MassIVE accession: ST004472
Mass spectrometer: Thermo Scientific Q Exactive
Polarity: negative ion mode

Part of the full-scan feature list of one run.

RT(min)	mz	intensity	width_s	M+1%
14.07	239.016	1.5e5	6	-
14.07	196.074	1.3e5	6	-
14.09	463.977	9.2e5	7	-
14.09	337.082	8.0e5	7	-
14.09	376.905	7.5e5	6	-
14.09	221.030	7.2e5	19	-
14.09	532.924	5.5e5	7	-
14.09	490.913	5.1e5	6	-
14.09	216.919	4.0e5	6	-
14.09	561.954	3.2e5	6	-
14.09	375.038	3.0e5	8	-
14.09	178.963	2.9e5	6	-
14.09	296.958	2.7e5	6	-
14.09	196.994	1.5e5	16	-
14.09	463.036	1.4e5	12	-
14.09	649.099	1.2e5	11	-
14.09	287.099	1.1e5	10	-
14.12	474.940	8.5e5	6	-
14.12	333.059	8.3e5	9	-
14.12	744.103	7.6e5	7	30
14.12	360.932	7.3e5	7	-
14.12	545.979	4.9e5	9	-
14.12	458.908	3.7e5	6	-
14.12	593.049	3.3e5	7	-
14.12	518.948	2.6e5	6	-
14.12	556.942	2.4e5	6	-
14.12	614.927	2.3e5	6	-
14.12	313.080	2.1e5	7	-
14.12	335.062	1.5e5	6	-
14.12	684.082	1.5e5	6	-
14.12	265.074	1.4e5	22	-
14.12	251.988	1.2e5	6	-
14.12	192.988	1.1e5	7	-
14.14	448.003	9.5e5	10	-
14.14	196.983	8.9e5	9	-
14.14	275.124	7.7e5	9	-
14.14	598.953	6.7e5	6	-
14.14	442.934	6.6e5	6	-
14.14	622.914	4.5e5	7	-
14.14	535.083	4.4e5	7	-
14.14	540.911	4.1e5	6	-
14.14	546.074	4.0e5	6	-
14.14	180.041	3.9e5	30	-
14.14	180.037	3.7e5	31	-
14.14	328.058	3.7e5	7	-
14.14	158.939	3.2e5	9	-
14.14	261.059	3.0e5	6	-
14.14	197.048	2.6e5	30	-
14.14	359.064	2.3e5	6	-
14.14	200.945	2.2e5	6	-
14.14	627.982	2.0e5	7	-
14.14	360.048	2.0e5	6	-
14.14	125.024	1.8e5	12	-
14.14	117.928	1.6e5	27	-
14.14	121.040	1.5e5	9	-
14.14	350.044	1.1e5	8	-
14.17	426.960	9.3e5	7	-
14.17	344.958	8.2e5	9	-
14.17	508.963	7.9e5	8	-
14.17	200.054	6.7e5	21	-
14.17	606.940	5.8e5	6	-
14.17	524.937	5.7e5	7	-
14.17	120.016	5.0e5	18	-
14.17	688.944	5.0e5	6	-
14.17	540.968	4.1e5	6	-
14.17	297.106	3.5e5	6	-
14.17	584.978	2.5e5	6	-
14.17	280.984	2.0e5	6	-
14.17	568.984	1.8e5	8	-
14.17	306.981	1.7e5	6	-
14.17	762.959	1.5e5	6	-
14.17	198.074	1.2e5	8	-
14.19	328.984	9.2e5	10	-
14.19	590.967	8.7e5	8	-
14.19	303.011	8.7e5	7	-
14.19	664.982	8.4e5	8	-
14.19	524.994	7.3e5	7	-
14.19	672.969	7.2e5	7	-
14.19	585.046	5.7e5	9	-
14.19	530.006	4.9e5	10	-
14.19	607.028	4.6e5	7	-
14.19	746.985	3.8e5	6	-
14.19	374.926	3.7e5	6	-
14.19	292.019	3.2e5	10	-
14.19	182.012	3.0e5	17	-
14.19	644.983	2.6e5	8	-
14.19	612.008	2.4e5	7	-
14.19	428.022	1.9e5	7	-
14.19	201.020	1.7e5	7	-
14.19	432.046	1.7e5	8	-
14.19	403.257	1.5e5	6	-
14.19	97.027	1.5e5	11	-
14.22	447.062	9.1e5	11	-
14.22	560.914	6.5e5	10	-
14.22	304.858	5.9e5	10	-
14.22	642.917	5.7e5	7	-
14.22	295.004	3.6e5	14	-
14.22	156.028	3.1e5	18	-
14.22	268.041	3.0e5	19	-
14.22	196.944	2.9e5	10	-
14.22	412.882	2.9e5	7	-
14.22	181.035	2.6e5	20	-
14.22	516.866	2.6e5	6	-
14.22	120.020	2.5e5	16	-
14.22	202.015	2.3e5	6	-
14.22	213.001	1.9e5	8	-
14.22	137.027	1.8e5	18	-
14.24	142.996	9.0e5	41	-
14.24	582.896	8.2e5	12	-
14.24	620.852	4.5e5	11	-
14.24	702.855	3.4e5	7	-
14.24	412.166	2.2e5	10	-
14.24	274.887	1.9e5	6	-
14.24	209.999	1.8e5	7	-
14.24	203.032	1.8e5	18	-
14.24	352.145	1.1e5	11	-
14.26	232.902	8.1e5	10	-
14.26	154.928	7.1e5	18	-
14.26	276.866	6.1e5	11	-
14.26	500.809	5.8e5	9	-
14.26	262.979	5.7e5	16	-
14.26	538.848	5.6e5	10	-
14.26	664.815	4.9e5	11	-
14.26	642.833	4.6e5	11	-
14.26	382.932	4.4e5	15	-
14.26	258.047	3.6e5	7	-
14.26	724.836	3.3e5	11	-
14.26	828.821	3.2e5	8	-
14.26	473.886	2.6e5	11	-
14.26	228.118	1.9e5	24	-
14.28	626.859	9.4e5	13	-
14.28	544.856	8.8e5	12	-
14.28	582.812	7.3e5	7	-
14.28	434.863	6.0e5	7	-
14.28	560.830	5.6e5	8	-
14.28	746.818	4.9e5	9	-
14.28	318.068	4.9e5	16	-
14.28	374.842	4.4e5	8	-
14.28	80.963	3.8e5	16	-
14.28	352.860	3.4e5	7	-
14.28	576.804	3.3e5	8	-
14.28	261.109	3.2e5	13	-
14.28	340.916	3.2e5	8	-
14.28	598.786	3.2e5	5	-
14.28	686.797	3.0e5	7	-
14.28	536.869	2.7e5	8	-
14.28	620.768	2.7e5	8	-
14.28	435.151	2.3e5	10	-
14.30	280.921	8.8e5	13	-
14.30	304.849	7.9e5	9	-
14.30	484.835	6.5e5	12	-
14.30	566.838	6.5e5	12	-
14.30	380.851	5.4e5	11	-
14.30	647.929	5.0e5	8	-
14.30	708.862	4.9e5	13	-
14.30	659.916	3.8e5	12	-
14.30	491.014	3.8e5	7	-
14.30	318.876	3.7e5	11	-
14.30	283.108	3.7e5	18	-
14.30	476.932	3.6e5	15	-
14.30	498.415	3.4e5	8	-
14.30	268.942	3.1e5	16	-
14.30	664.898	3.1e5	18	-
14.30	454.409	3.0e5	8	43
14.30	164.957	2.9e5	12	-
14.30	225.994	2.7e5	15	-
14.30	649.928	2.6e5	11	-
14.30	555.890	2.5e5	12	-
14.30	454.996	2.5e5	8	-
14.30	410.061	2.3e5	11	-
14.30	365.181	2.3e5	19	-
14.30	507.904	2.1e5	15	-
14.33	648.841	9.4e5	11	-
14.33	550.993	8.4e5	5	-
14.33	517.978	7.9e5	8	-
14.33	263.475	7.8e5	11	-
14.33	693.064	7.4e5	9	-
14.33	387.267	7.2e5	11	-
14.33	588.945	6.8e5	16	-
14.33	669.910	6.6e5	9	-
14.33	398.522	6.1e5	11	-
14.33	381.937	5.9e5	16	-
14.33	768.884	5.8e5	17	-
14.33	573.017	5.6e5	12	-
14.33	293.486	5.5e5	8	-
14.33	775.066	5.4e5	7	-
14.33	614.019	5.0e5	11	-
14.33	742.067	5.0e5	5	-
14.33	406.007	5.0e5	7	-
14.33	609.960	4.8e5	7	-
14.33	427.445	4.5e5	8	-
14.33	671.081	4.5e5	12	-
14.33	764.048	4.4e5	7	-
14.33	547.902	4.4e5	13	-
14.33	446.423	4.4e5	9	74
14.33	532.015	4.3e5	7	-
14.33	547.944	4.3e5	13	-
14.33	539.416	4.2e5	11	-
14.33	850.886	3.7e5	9	-
14.33	795.960	3.4e5	11	-
